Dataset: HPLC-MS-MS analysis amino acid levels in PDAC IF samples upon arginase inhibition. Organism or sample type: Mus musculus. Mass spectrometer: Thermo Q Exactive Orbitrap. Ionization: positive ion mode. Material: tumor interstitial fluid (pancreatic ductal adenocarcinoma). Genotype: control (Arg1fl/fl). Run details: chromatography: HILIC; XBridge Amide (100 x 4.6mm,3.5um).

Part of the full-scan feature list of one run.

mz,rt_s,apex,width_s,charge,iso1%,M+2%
278.9552,407,4.5e5,13,1,9,8
232.2017,407,3.8e5,9,1,14,-
196.9522,407,3.5e5,16,-,-,-
294.9289,407,2.9e5,13,-,-,-
180.9781,407,2.3e5,16,-,-,-
262.9819,407,2.1e5,13,-,-,-
234.9170,407,1.7e5,13,-,-,-
223.2730,407,1.7e5,27,-,-,-
378.0704,407,1.5e5,9,-,-,-
218.0334,407,1.5e5,16,-,-,-
240.0653,407,1.5e5,18,-,-,-
258.1083,407,1.3e5,7,-,-,-
122.9643,407,1.2e5,16,-,-,-
258.1698,407,1.2e5,24,-,-,-
297.9907,407,1.1e5,17,-,-,-
339.0170,407,1.0e5,17,-,-,-
376.9316,407,8.3e4,9,-,-,-
284.9721,407,7.9e4,10,-,-,-
78.9556,407,6.6e4,13,-,-,-
296.9271,407,5.9e4,11,-,-,-
182.0256,407,5.7e4,18,-,-,-
259.2383,407,5.4e4,9,-,-,-
161.9925,407,5.0e4,10,-,-,-
354.9407,407,4.7e4,11,-,-,-
144.9272,407,4.7e4,7,-,-,-
139.9145,407,4.5e4,19,-,-,-
242.2110,407,3.8e4,7,-,-,-
245.0424,407,3.8e4,11,-,-,-
379.9930,407,3.4e4,13,-,-,-
240.0156,407,3.2e4,7,-,-,-
165.0508,408,7.6e5,20,1,10,15
211.2730,408,5.9e5,10,1,8,-
284.1256,408,4.1e5,7,-,-,-
268.1516,408,3.8e5,7,-,-,-
186.9953,408,2.6e5,11,-,-,-
201.0648,408,2.2e5,7,-,-,-
185.0911,408,2.2e5,8,-,-,-
184.0636,408,1.9e5,8,-,-,-
216.2069,408,1.9e5,24,-,-,-
115.0501,408,1.8e5,16,-,-,-
